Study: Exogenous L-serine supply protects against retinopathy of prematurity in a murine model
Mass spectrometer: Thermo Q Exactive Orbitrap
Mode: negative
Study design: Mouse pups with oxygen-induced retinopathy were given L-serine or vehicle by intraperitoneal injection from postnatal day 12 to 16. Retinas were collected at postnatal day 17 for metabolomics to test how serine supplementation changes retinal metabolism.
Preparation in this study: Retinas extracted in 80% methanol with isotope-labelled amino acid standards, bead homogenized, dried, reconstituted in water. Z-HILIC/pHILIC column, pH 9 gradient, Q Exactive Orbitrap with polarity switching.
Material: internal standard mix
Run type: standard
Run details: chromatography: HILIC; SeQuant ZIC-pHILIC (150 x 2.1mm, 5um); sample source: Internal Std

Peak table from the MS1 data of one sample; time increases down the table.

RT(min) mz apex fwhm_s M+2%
4.98 323.1677 1.1e4 23 -
4.98 109.0201 1.1e4 22 -
4.98 826.3250 1.1e4 8 -
4.98 236.0930 1.1e4 49 -
4.98 100.6552 1.1e4 34 -
4.98 132.0829 1.0e4 52 -
4.98 131.0079 1.0e4 61 -
4.98 281.1146 9.3e3 11 -
4.98 150.0488 8.9e3 14 -
4.98 203.1038 8.7e3 21 -
4.98 187.1698 8.2e3 8 -
5.00 83.0432 1.3e4 54 -
5.00 232.1192 1.1e4 32 -
5.00 280.0941 7.5e3 8 -
5.02 86.0316 1.5e4 46 -
5.02 174.0853 1.5e4 123 -
5.02 208.9334 1.1e4 19 -
5.02 186.0851 9.1e3 20 -
5.05 244.0829 1.8e4 69 -
5.05 97.0507 1.0e4 21 -
5.05 116.9582 8.8e3 20 -
5.07 121.0030 1.4e4 59 -
5.07 162.0407 1.4e4 59 -
5.07 294.1100 1.4e4 14 -
5.07 178.0972 1.3e4 26 -
5.07 195.0874 1.2e4 28 -
5.07 102.0085 9.5e3 9 -
5.09 91.0128 1.1e4 22 -
5.11 201.0961 9.6e3 21 -
5.11 277.0006 9.5e3 11 -
5.11 145.0189 9.1e3 16 -
5.13 212.8335 1.5e4 36 -
5.13 118.9921 1.3e4 128 -
5.13 125.0536 1.2e4 89 -
5.15 215.8364 2.9e4 29 -
5.15 220.0828 2.4e4 107 -
5.15 205.1082 1.8e4 39 -
5.15 256.9601 1.7e4 41 -
5.15 228.0992 1.3e4 86 -
5.15 217.8347 1.3e4 34 -
5.15 265.1198 1.2e4 31 -
5.15 108.0464 1.2e4 40 -
5.15 211.0806 9.9e3 36 -
5.18 204.9991 3.4e4 333 -
5.18 471.1170 1.3e4 16 -
5.18 183.0102 1.2e4 27 -
5.18 245.0782 1.1e4 15 -
5.18 91.0129 9.9e3 15 -
5.18 205.0830 9.6e3 11 -
5.18 255.1583 8.9e3 65 -
5.20 134.8634 9.7e3 19 -
5.20 150.0488 9.6e3 15 -
5.22 153.0655 1.8e4 41 -
5.22 212.0565 1.6e4 28 -
5.22 171.1377 1.4e4 23 -
5.22 234.9204 1.3e4 16 -
5.22 293.8900 1.3e4 13 -
5.22 195.9046 1.2e4 17 -
5.22 214.8315 1.2e4 21 -
5.22 82.0479 1.2e4 57 -
5.22 256.1194 1.1e4 28 -
5.22 231.0876 1.1e4 43 -
5.22 353.8669 1.0e4 100 -
5.22 277.1434 1.0e4 8 -
5.22 101.0051 1.0e4 15 -
5.22 100.6559 9.8e3 20 -
5.22 353.2152 7.4e3 12 -
5.25 195.0663 2.5e4 25 -
5.25 107.0604 1.5e4 46 -
5.25 144.0189 1.2e4 55 -
5.25 109.0600 1.1e4 48 -
5.25 129.0318 1.1e4 15 -
5.25 127.8959 1.0e4 20 -
5.25 283.1303 9.7e3 15 -
5.25 629.0934 9.3e3 73 -
5.25 146.0476 8.7e3 11 -
5.25 131.0621 8.6e3 23 -
5.25 279.5994 7.9e3 23 -
5.25 335.9013 7.9e3 11 -
5.27 67.0289 3.9e4 19 -
5.27 185.0567 2.5e4 12 -
5.27 105.0319 1.9e4 43 -
5.27 203.0755 1.9e4 104 -
5.27 160.0866 1.8e4 21 -
5.27 203.0674 1.6e4 45 -
5.27 133.9982 1.6e4 59 -
5.27 106.0990 1.4e4 8 -
5.27 226.0916 1.3e4 65 -
5.27 171.0299 1.3e4 19 -
5.27 143.0812 1.2e4 20 -
5.27 148.0866 1.2e4 107 -
5.27 134.0093 1.2e4 46 -
5.27 183.0299 1.1e4 21 -
5.27 96.0191 1.1e4 31 -
5.27 93.0195 1.1e4 16 -
5.27 163.0500 1.0e4 10 -
5.27 188.0645 1.0e4 89 -
5.27 280.0943 1.0e4 19 -
5.27 462.1906 1.0e4 26 -
5.27 203.1038 8.0e3 20 -
